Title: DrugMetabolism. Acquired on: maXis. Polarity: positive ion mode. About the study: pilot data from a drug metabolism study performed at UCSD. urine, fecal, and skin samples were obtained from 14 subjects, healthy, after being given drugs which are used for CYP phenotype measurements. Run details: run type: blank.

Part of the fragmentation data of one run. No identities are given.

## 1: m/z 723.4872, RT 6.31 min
{"m_z": [135.116, 191.901, 224.076, 226.941, 318.210, 354.965, 383.135, 403.752, 495.259, 496.274, 551.320, 607.392, 608.400, 663.325, 663.459, 684.241, 685.436, 685.732, 686.349, 686.440, 687.441, 703.448],
 "y": [5, 2, 2, 2, 2, 2, 3, 2, 2, 4, 3, 8, 3, 4, 14, 3, 100, 2, 3, 22, 4, 4]}

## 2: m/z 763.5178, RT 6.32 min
{"m_z": [101.071, 124.999, 166.062, 183.048, 184.073, 185.075, 186.079, 257.963, 351.926, 423.164, 759.573, 760.578, 761.504, 761.583],
 "y": [10, 2, 1, 1, 100, 18, 4, 1, 1, 1, 15, 22, 1, 6]}

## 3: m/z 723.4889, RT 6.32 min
{"m_z": [184.077, 191.899, 299.134, 299.170, 337.279, 363.812, 384.770, 494.858, 495.266, 551.335, 552.343, 607.388, 608.392, 663.455, 664.450, 665.466, 675.457, 685.436, 686.437, 687.441, 703.432, 721.502],
 "y": [1, 2, 1, 2, 1, 2, 1, 2, 4, 2, 2, 2, 3, 13, 4, 3, 1, 100, 34, 8, 1, 1]}

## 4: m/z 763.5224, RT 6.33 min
{"m_z": [101.072, 102.074, 124.999, 184.072, 185.076, 186.077, 403.007, 498.363, 647.551, 759.457, 759.576, 760.576, 761.582],
 "y": [16, 1, 3, 100, 20, 8, 1, 2, 1, 1, 18, 26, 7]}

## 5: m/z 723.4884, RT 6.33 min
{"m_z": [184.069, 294.984, 330.400, 414.988, 439.207, 495.269, 497.276, 551.323, 552.339, 587.544, 607.396, 609.389, 663.454, 664.459, 665.478, 685.437, 686.440, 687.365, 687.442, 690.201, 698.971, 720.508],
 "y": [1, 2, 1, 1, 3, 4, 1, 5, 2, 1, 5, 1, 12, 5, 2, 100, 30, 1, 6, 1, 1, 1]}

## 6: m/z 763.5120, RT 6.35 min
{"m_z": [86.100, 98.069, 101.072, 102.075, 124.999, 184.031, 184.073, 185.076, 186.075, 251.915, 530.749, 551.320, 592.855, 759.576, 760.472, 760.577, 761.578],
 "y": [1, 1, 14, 2, 2, 1, 100, 20, 4, 1, 2, 2, 1, 20, 2, 24, 4]}

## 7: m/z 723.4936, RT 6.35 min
{"m_z": [206.006, 309.120, 310.275, 354.971, 439.210, 495.267, 551.332, 552.324, 553.337, 607.391, 609.372, 642.635, 663.452, 664.457, 665.454, 684.874, 685.344, 685.435, 686.440, 687.441, 703.456, 721.469],
 "y": [1, 1, 1, 1, 2, 6, 4, 1, 1, 8, 1, 1, 19, 3, 3, 2, 2, 100, 41, 7, 2, 2]}

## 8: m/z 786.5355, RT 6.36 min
{"m_z": [124.087, 124.998, 184.072, 185.075, 186.077, 663.458, 723.486, 782.569, 783.574, 784.587],
 "y": [5, 3, 100, 9, 3, 1, 1, 5, 4, 41]}

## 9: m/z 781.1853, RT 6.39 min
{"m_z": [116.109, 124.086, 125.000, 146.981, 184.073, 185.076, 186.076, 224.065, 372.092, 387.282, 388.293, 524.318, 575.505, 576.508, 597.489, 598.489, 599.498, 637.056, 721.476, 722.480, 723.504, 781.188],
 "y": [2, 3, 3, 11, 100, 6, 2, 2, 2, 1, 2, 1, 8, 5, 14, 7, 2, 2, 19, 8, 2, 8]}

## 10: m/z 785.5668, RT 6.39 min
{"m_z": [124.088, 124.999, 184.072, 185.076, 598.483, 599.487, 722.474, 723.485, 781.558, 782.188, 782.567, 783.191, 783.572],
 "y": [2, 1, 100, 6, 2, 2, 2, 2, 6, 3, 10, 4, 4]}

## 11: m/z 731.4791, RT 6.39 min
{"m_z": [98.917, 136.046, 140.075, 184.074, 189.001, 200.866, 251.018, 339.285, 390.268, 390.290, 402.728, 462.085, 552.965, 553.500, 563.317, 631.638, 673.502, 686.450, 687.448, 688.440, 695.361, 729.572],
 "y": [8, 8, 11, 31, 8, 9, 8, 14, 10, 11, 8, 12, 11, 8, 12, 9, 9, 24, 100, 18, 8, 20]}

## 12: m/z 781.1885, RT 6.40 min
{"m_z": [86.096, 125.000, 146.981, 184.073, 185.077, 207.033, 223.064, 299.062, 357.074, 371.100, 372.100, 387.291, 446.127, 502.328, 575.497, 576.509, 597.486, 598.499, 721.478, 722.481, 778.989, 781.187],
 "y": [7, 4, 12, 100, 8, 2, 4, 3, 3, 2, 4, 2, 3, 3, 6, 2, 16, 7, 18, 9, 2, 37]}

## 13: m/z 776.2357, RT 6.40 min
{"m_z": [184.074, 225.041, 281.051, 285.005, 297.082, 299.063, 301.058, 341.019, 355.072, 356.073, 357.071, 359.037, 371.102, 373.087, 445.123, 446.122, 465.232, 575.511, 597.480, 598.489, 721.475, 722.485],
 "y": [13, 13, 34, 21, 29, 49, 19, 15, 75, 30, 16, 17, 76, 17, 35, 23, 23, 33, 85, 13, 100, 29]}

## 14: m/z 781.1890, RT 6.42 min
{"m_z": [146.981, 184.072, 185.077, 298.080, 299.055, 342.031, 355.073, 356.069, 357.071, 371.100, 372.105, 373.093, 445.117, 446.127, 447.118, 575.498, 576.506, 597.485, 598.493, 721.481, 722.483, 781.187],
 "y": [12, 100, 3, 3, 3, 3, 3, 3, 4, 7, 6, 3, 3, 4, 3, 11, 4, 16, 7, 19, 10, 45]}

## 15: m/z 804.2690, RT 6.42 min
{"m_z": [146.981, 172.980, 184.072, 185.076, 190.902, 286.850, 466.779, 469.102, 570.842, 601.511, 621.490, 622.467, 623.497, 624.502, 633.998, 640.951, 685.446, 686.451, 747.485, 748.500, 749.496, 800.629],
 "y": [17, 7, 100, 7, 10, 8, 8, 7, 6, 14, 8, 8, 27, 28, 8, 9, 16, 7, 22, 8, 8, 9]}

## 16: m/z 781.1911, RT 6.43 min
{"m_z": [146.983, 184.073, 185.071, 299.058, 355.067, 356.068, 371.102, 372.100, 373.100, 374.097, 429.083, 430.075, 431.091, 445.129, 446.123, 575.507, 597.485, 598.488, 599.488, 721.480, 722.478, 781.188],
 "y": [11, 100, 7, 3, 4, 4, 4, 6, 3, 2, 2, 2, 2, 3, 5, 7, 15, 8, 3, 23, 7, 40]}

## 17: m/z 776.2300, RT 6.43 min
{"m_z": [115.085, 146.982, 223.061, 266.996, 281.053, 299.057, 341.022, 355.070, 356.074, 359.027, 371.102, 373.093, 429.091, 445.128, 446.127, 503.125, 575.491, 576.509, 597.485, 598.493, 721.483, 722.468],
 "y": [15, 28, 37, 21, 21, 18, 13, 86, 41, 22, 100, 29, 41, 27, 22, 13, 35, 14, 100, 25, 70, 13]}

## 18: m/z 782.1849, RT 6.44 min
{"m_z": [124.088, 125.002, 146.980, 184.072, 185.076, 224.067, 355.062, 356.076, 371.102, 411.855, 465.259, 502.333, 575.505, 576.502, 597.486, 598.492, 599.484, 679.859, 721.478, 722.484, 780.551, 782.188],
 "y": [3, 2, 12, 100, 6, 1, 1, 2, 2, 1, 1, 1, 5, 4, 14, 5, 2, 1, 11, 7, 67, 9]}

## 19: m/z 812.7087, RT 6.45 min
{"m_z": [80.949, 148.086, 182.894, 184.073, 185.078, 200.858, 252.266, 264.261, 265.268, 351.007, 437.848, 469.260, 558.761, 633.635, 645.904, 687.452, 794.665, 795.737, 808.592, 809.521, 809.577, 810.598],
 "y": [7, 4, 5, 100, 5, 5, 4, 18, 10, 5, 4, 5, 6, 6, 4, 6, 9, 6, 16, 4, 15, 14]}

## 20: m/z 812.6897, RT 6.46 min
{"m_z": [146.110, 146.980, 184.073, 264.269, 265.267, 282.279, 291.132, 451.834, 614.619, 615.634, 616.597, 616.655, 617.645, 632.637, 633.659, 643.532, 794.704, 796.682, 808.579, 809.579, 810.586, 812.680],
 "y": [5, 9, 100, 19, 10, 5, 5, 5, 6, 6, 6, 5, 5, 12, 8, 8, 16, 6, 33, 18, 21, 5]}

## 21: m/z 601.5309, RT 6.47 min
{"m_z": [208.899, 226.950, 260.823, 261.113, 264.842, 264.866, 269.997, 278.796, 288.882, 305.903, 350.721, 360.759, 371.165, 399.130, 418.807, 432.748, 436.267, 504.339, 556.255, 597.610, 599.476, 601.524],
 "y": [9, 14, 18, 8, 16, 14, 10, 10, 11, 13, 13, 10, 13, 15, 15, 11, 9, 10, 9, 9, 14, 100]}

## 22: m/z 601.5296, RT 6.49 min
{"m_z": [80.946, 156.997, 194.998, 267.886, 276.957, 286.817, 295.229, 333.000, 349.956, 374.731, 408.824, 413.703, 423.789, 431.986, 433.198, 463.178, 557.506, 557.665, 562.190, 573.084, 599.437, 601.523],
 "y": [7, 9, 6, 8, 7, 11, 7, 6, 7, 10, 7, 7, 7, 8, 8, 8, 7, 7, 6, 8, 11, 100]}

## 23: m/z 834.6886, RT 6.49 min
{"m_z": [109.070, 156.988, 184.074, 198.850, 272.836, 279.028, 363.800, 445.271, 458.889, 469.164, 517.260, 596.002, 597.464, 601.533, 627.514, 771.491, 780.552, 830.567, 830.833, 831.570, 832.580, 834.687],
 "y": [11, 15, 21, 11, 11, 9, 10, 12, 11, 11, 10, 10, 13, 12, 10, 12, 43, 10, 16, 16, 17, 100]}

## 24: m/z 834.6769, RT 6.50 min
{"m_z": [184.074, 215.008, 258.817, 279.221, 294.135, 325.836, 346.871, 500.852, 548.955, 563.453, 598.489, 648.522, 657.025, 771.519, 780.541, 781.499, 781.559, 804.383, 830.573, 831.551, 832.545, 834.675],
 "y": [30, 8, 6, 7, 7, 6, 9, 7, 8, 6, 13, 18, 6, 10, 21, 7, 11, 8, 48, 19, 7, 100]}

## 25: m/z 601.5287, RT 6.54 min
{"m_z": [124.085, 173.133, 188.003, 193.051, 200.860, 270.869, 274.880, 348.286, 382.766, 413.759, 414.900, 433.237, 445.166, 449.244, 473.224, 489.397, 532.028, 547.281, 558.989, 599.413, 599.530, 601.526],
 "y": [12, 9, 10, 9, 9, 7, 9, 9, 12, 10, 8, 8, 10, 7, 9, 12, 9, 9, 8, 9, 11, 100]}

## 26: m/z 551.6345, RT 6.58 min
{"m_z": [107.962, 124.090, 138.908, 140.065, 165.126, 206.896, 239.173, 364.142, 368.936, 381.906, 424.773, 460.354, 486.405, 488.701, 489.969, 538.231, 549.210, 549.248],
 "y": [57, 70, 35, 91, 41, 57, 52, 46, 48, 54, 72, 35, 57, 100, 46, 48, 83, 70]}

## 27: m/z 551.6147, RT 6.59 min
{"m_z": [90.979, 178.019, 190.911, 196.834, 264.849, 266.849, 284.817, 298.353, 310.250, 323.115, 348.018, 352.801, 353.155, 377.053, 381.196, 385.074, 423.200, 426.857, 489.801, 549.086, 549.251, 549.388],
 "y": [91, 80, 42, 58, 71, 47, 56, 93, 56, 58, 100, 47, 71, 62, 60, 47, 67, 64, 47, 58, 58, 84]}

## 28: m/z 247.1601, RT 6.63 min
{"m_z": [80.947, 124.087, 125.092, 148.093, 165.122, 206.146, 217.882, 235.894, 247.163],
 "y": [3, 100, 10, 15, 5, 13, 5, 5, 22]}

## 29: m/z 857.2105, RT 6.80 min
{"m_z": [282.050, 302.801, 304.833, 355.078, 357.071, 358.029, 359.081, 370.846, 373.098, 374.096, 398.706, 429.087, 441.046, 487.998, 503.765, 517.669, 579.241, 580.783, 780.563, 821.244, 855.204, 857.200],
 "y": [13, 12, 20, 12, 21, 13, 12, 15, 36, 12, 14, 12, 14, 12, 13, 15, 12, 13, 13, 14, 94, 100]}

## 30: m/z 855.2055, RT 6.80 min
{"m_z": [223.064, 225.054, 267.999, 281.048, 299.060, 355.069, 356.069, 357.072, 358.066, 359.021, 363.029, 371.101, 372.100, 373.098, 375.097, 429.086, 432.689, 445.124, 447.119, 578.117, 689.659, 855.209],
 "y": [13, 7, 11, 18, 8, 16, 19, 20, 8, 13, 7, 20, 14, 11, 11, 10, 7, 7, 11, 7, 7, 100]}

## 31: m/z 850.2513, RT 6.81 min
{"m_z": [205.040, 253.105, 281.050, 297.081, 299.058, 301.071, 341.020, 355.068, 356.066, 357.068, 358.079, 359.026, 371.101, 373.093, 373.121, 429.083, 445.124, 446.118, 503.092, 505.104, 721.489, 780.553],
 "y": [9, 7, 14, 12, 14, 8, 10, 34, 14, 31, 10, 8, 100, 9, 9, 10, 40, 14, 12, 18, 14, 16]}

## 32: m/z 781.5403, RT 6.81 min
{"m_z": [101.068, 122.935, 146.981, 175.060, 184.072, 185.075, 248.842, 300.971, 306.955, 385.278, 389.170, 439.330, 575.516, 576.503, 597.482, 598.496, 611.486, 721.476, 722.481, 723.481, 741.502, 777.529],
 "y": [2, 2, 15, 2, 100, 5, 2, 2, 2, 2, 2, 2, 6, 2, 18, 7, 2, 17, 15, 6, 2, 2]}

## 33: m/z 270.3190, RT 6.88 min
{"m_z": [80.948, 131.060, 186.219, 254.243, 270.315],
 "y": [5, 7, 13, 18, 100]}

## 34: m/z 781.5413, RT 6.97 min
{"m_z": [124.090, 132.988, 146.981, 158.960, 163.012, 184.071, 185.076, 190.905, 313.930, 395.835, 439.195, 504.335, 522.363, 575.499, 597.483, 598.493, 637.553, 721.483, 722.487, 722.584, 770.538, 781.553],
 "y": [5, 5, 16, 3, 4, 100, 3, 3, 3, 4, 4, 3, 3, 9, 24, 13, 3, 21, 13, 5, 3, 46]}

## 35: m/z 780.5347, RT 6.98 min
{"m_z": [125.001, 138.893, 146.981, 183.033, 184.072, 185.074, 227.883, 232.883, 371.153, 381.409, 416.037, 505.269, 534.107, 574.504, 575.504, 576.011, 597.484, 598.482, 617.474, 618.341, 721.482, 723.494],
 "y": [4, 5, 22, 5, 100, 8, 5, 4, 4, 4, 4, 4, 4, 5, 9, 4, 20, 11, 4, 6, 33, 6]}

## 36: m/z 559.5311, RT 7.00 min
{"m_z": [80.945, 136.052, 139.073, 199.168, 204.976, 224.992, 225.873, 226.953, 262.950, 264.853, 265.905, 307.249, 312.307, 314.773, 336.992, 343.783, 361.788, 364.845, 374.879, 411.160, 523.307, 557.248],
 "y": [59, 49, 73, 63, 57, 67, 55, 71, 69, 63, 53, 61, 43, 63, 100, 47, 45, 57, 71, 43, 78, 49]}

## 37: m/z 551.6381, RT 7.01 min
{"m_z": [109.104, 122.987, 140.903, 148.987, 160.988, 190.902, 197.928, 253.920, 256.981, 264.848, 298.341, 299.338, 351.840, 390.002, 395.862, 414.939, 438.717, 456.937, 495.239, 516.786, 526.006, 551.630],
 "y": [4, 8, 8, 5, 5, 4, 4, 4, 4, 6, 5, 5, 4, 4, 4, 5, 4, 4, 6, 6, 5, 100]}

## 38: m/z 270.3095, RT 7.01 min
{"m_z": [139.989, 186.222, 244.121, 254.248, 270.313],
 "y": [6, 6, 4, 11, 100]}

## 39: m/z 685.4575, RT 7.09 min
{"m_z": [80.949, 151.076, 175.953, 200.858, 217.073, 234.013, 243.937, 246.943, 274.880, 310.827, 341.159, 346.999, 350.267, 371.953, 381.918, 406.951, 410.762, 431.779, 439.199, 567.092, 600.919, 683.569],
 "y": [54, 60, 64, 56, 68, 76, 68, 74, 82, 72, 78, 80, 100, 76, 68, 68, 70, 60, 56, 72, 64, 92]}

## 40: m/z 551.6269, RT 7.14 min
{"m_z": [80.950, 90.978, 115.965, 137.056, 197.917, 208.890, 216.920, 242.932, 250.924, 256.909, 295.103, 296.334, 298.342, 298.925, 360.751, 379.290, 449.747, 548.395, 549.478, 549.514, 549.638, 551.632],
 "y": [6, 9, 6, 7, 9, 8, 14, 12, 7, 8, 11, 8, 26, 9, 8, 6, 8, 9, 6, 7, 10, 100]}

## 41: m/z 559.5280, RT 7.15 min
{"m_z": [80.950, 185.884, 206.864, 206.930, 216.916, 241.085, 245.217, 254.829, 270.807, 281.937, 313.003, 329.001, 334.876, 342.772, 343.769, 352.952, 421.905, 446.902, 448.914, 523.851, 553.861, 557.432],
 "y": [66, 57, 61, 55, 70, 59, 59, 82, 59, 55, 48, 93, 48, 55, 50, 45, 100, 100, 50, 55, 39, 45]}

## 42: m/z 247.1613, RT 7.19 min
{"m_z": [80.950, 90.975, 124.046, 124.087, 125.089, 148.087, 149.093, 189.112, 194.874, 206.085, 206.140, 208.134, 208.803],
 "y": [5, 2, 3, 100, 10, 4, 4, 2, 2, 2, 7, 3, 1]}

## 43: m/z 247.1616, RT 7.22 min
{"m_z": [80.948, 88.076, 90.976, 124.087, 125.093, 126.001, 160.989, 165.115, 189.118, 190.118, 206.140, 222.868, 229.147, 240.876, 245.104, 247.164],
 "y": [6, 4, 5, 100, 16, 2, 2, 5, 6, 5, 5, 2, 3, 3, 4, 23]}

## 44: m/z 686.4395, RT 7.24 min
{"m_z": [187.992, 191.006, 191.026, 213.006, 218.919, 231.059, 279.240, 290.932, 298.859, 299.980, 324.806, 326.794, 342.020, 399.111, 416.873, 432.963, 502.184, 540.729, 548.222, 683.424, 683.598, 686.433],
 "y": [17, 11, 10, 12, 20, 10, 44, 11, 10, 11, 12, 12, 13, 10, 10, 11, 14, 9, 13, 10, 10, 100]}

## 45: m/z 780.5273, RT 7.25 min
{"m_z": [123.115, 129.942, 140.071, 146.981, 184.072, 284.793, 316.078, 349.832, 446.828, 465.846, 502.345, 534.800, 575.500, 576.516, 597.482, 598.476, 600.520, 613.035, 674.201, 721.479, 722.478, 732.615],
 "y": [7, 6, 8, 10, 100, 6, 6, 9, 6, 6, 6, 7, 15, 12, 29, 14, 5, 5, 6, 26, 18, 7]}

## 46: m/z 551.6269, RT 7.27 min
{"m_z": [123.040, 167.924, 175.146, 198.863, 216.097, 216.925, 256.818, 258.083, 266.827, 277.067, 298.347, 305.833, 318.834, 345.878, 351.211, 359.220, 381.307, 436.779, 508.005, 509.013, 512.997, 551.631],
 "y": [17, 7, 5, 6, 5, 7, 5, 8, 8, 9, 8, 6, 6, 8, 7, 6, 8, 7, 7, 5, 6, 100]}

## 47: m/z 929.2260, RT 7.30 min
{"m_z": [80.949, 216.114, 216.922, 223.064, 266.997, 305.982, 355.073, 357.068, 359.026, 360.833, 371.106, 389.217, 420.887, 431.081, 445.124, 499.415, 533.234, 564.980, 781.562, 892.230, 927.510, 929.227],
 "y": [7, 10, 9, 10, 7, 9, 22, 10, 9, 8, 16, 7, 11, 8, 12, 8, 8, 8, 12, 8, 8, 100]}

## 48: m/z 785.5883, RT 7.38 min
{"m_z": [87.093, 146.980, 148.980, 166.059, 184.072, 185.078, 191.013, 216.931, 279.272, 414.842, 425.219, 442.871, 482.832, 522.350, 649.597, 700.495, 724.497, 781.573, 782.513, 782.567, 783.551, 785.599],
 "y": [2, 8, 3, 5, 100, 9, 2, 4, 2, 2, 3, 2, 3, 4, 3, 2, 4, 8, 3, 8, 7, 18]}

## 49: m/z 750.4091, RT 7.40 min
{"m_z": [82.946, 88.112, 107.966, 147.115, 158.026, 226.957, 284.909, 376.120, 409.225, 490.166, 555.208, 581.215, 655.321, 693.353, 695.353, 706.887, 709.385, 710.380, 710.661, 711.381, 712.383, 746.990],
 "y": [7, 6, 8, 6, 6, 8, 6, 8, 7, 7, 8, 6, 6, 7, 11, 7, 100, 38, 8, 63, 32, 7]}

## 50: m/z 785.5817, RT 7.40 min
{"m_z": [86.096, 125.001, 146.980, 148.936, 184.073, 185.076, 216.930, 219.102, 390.794, 498.837, 587.497, 598.458, 722.479, 723.445, 724.492, 780.529, 781.561, 782.210, 782.556, 783.206, 783.560, 785.587],
 "y": [3, 8, 3, 1, 100, 6, 1, 1, 1, 1, 1, 2, 2, 2, 2, 1, 8, 1, 12, 2, 1, 13]}

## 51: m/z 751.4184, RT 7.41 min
{"m_z": [80.947, 176.037, 219.092, 257.901, 272.069, 317.027, 328.043, 331.149, 419.771, 472.156, 487.193, 489.186, 621.561, 637.320, 693.351, 695.351, 709.380, 710.385, 711.379, 712.383, 712.607, 749.608],
 "y": [9, 9, 14, 8, 14, 9, 9, 10, 9, 12, 11, 16, 12, 9, 44, 18, 100, 76, 69, 25, 11, 12]}

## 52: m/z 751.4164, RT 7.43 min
{"m_z": [120.965, 164.014, 165.923, 207.117, 209.130, 218.910, 301.015, 331.145, 332.121, 401.197, 451.130, 487.180, 546.822, 652.905, 693.351, 694.356, 701.691, 708.526, 709.378, 710.389, 711.380, 712.383],
 "y": [9, 6, 7, 6, 6, 8, 8, 8, 7, 8, 7, 13, 7, 7, 25, 12, 7, 7, 100, 46, 66, 40]}

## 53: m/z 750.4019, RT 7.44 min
{"m_z": [164.921, 216.925, 226.952, 228.962, 260.188, 288.840, 299.018, 301.018, 305.233, 346.818, 353.167, 402.924, 655.334, 682.092, 693.348, 696.352, 709.143, 709.383, 709.496, 710.388, 711.381, 712.389],
 "y": [7, 10, 14, 7, 7, 7, 7, 7, 8, 7, 10, 7, 11, 10, 25, 12, 11, 100, 7, 47, 55, 54]}

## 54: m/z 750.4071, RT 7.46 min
{"m_z": [95.086, 158.968, 191.143, 226.945, 294.934, 352.903, 383.244, 387.215, 473.157, 551.826, 653.318, 654.308, 677.306, 693.358, 694.348, 695.343, 696.350, 699.880, 709.380, 710.376, 711.384, 712.384],
 "y": [7, 7, 9, 6, 6, 11, 9, 7, 9, 7, 8, 7, 8, 21, 10, 7, 6, 10, 100, 31, 35, 19]}

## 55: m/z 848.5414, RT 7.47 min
{"m_z": [80.952, 146.982, 149.016, 184.894, 200.947, 207.926, 216.922, 394.884, 426.805, 454.873, 517.966, 597.478, 598.475, 599.495, 648.855, 710.796, 721.477, 722.478, 780.547, 781.552, 841.556, 848.535],
 "y": [12, 96, 12, 11, 13, 12, 17, 11, 11, 12, 12, 33, 17, 11, 17, 12, 42, 17, 100, 50, 12, 56]}

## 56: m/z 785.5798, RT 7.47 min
{"m_z": [119.085, 124.999, 146.982, 166.061, 184.072, 185.077, 226.960, 252.872, 317.906, 362.931, 430.913, 569.714, 576.511, 598.487, 599.491, 650.871, 722.481, 781.561, 782.464, 782.555, 783.556, 785.586],
 "y": [2, 3, 8, 2, 100, 1, 2, 2, 2, 1, 2, 2, 3, 2, 4, 1, 2, 9, 1, 10, 7, 16]}

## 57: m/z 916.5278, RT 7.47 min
{"m_z": [146.979, 174.954, 190.944, 200.949, 218.923, 226.948, 250.866, 310.926, 341.297, 363.925, 480.841, 597.492, 721.487, 722.480, 730.491, 776.830, 780.552, 781.452, 781.561, 783.601, 849.533, 855.709],
 "y": [17, 30, 9, 17, 10, 23, 10, 11, 11, 10, 11, 35, 34, 10, 10, 10, 100, 10, 27, 9, 15, 11]}

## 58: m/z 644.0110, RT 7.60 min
{"m_z": [162.920, 232.926, 246.963, 266.919, 298.788, 320.828, 321.835, 339.877, 346.025, 397.684, 428.105, 451.303, 465.842, 491.708, 497.735, 540.194, 545.235, 546.704, 576.670, 604.659, 644.015],
 "y": [10, 8, 6, 5, 7, 7, 7, 5, 12, 6, 6, 10, 5, 7, 9, 7, 9, 9, 10, 5, 100]}
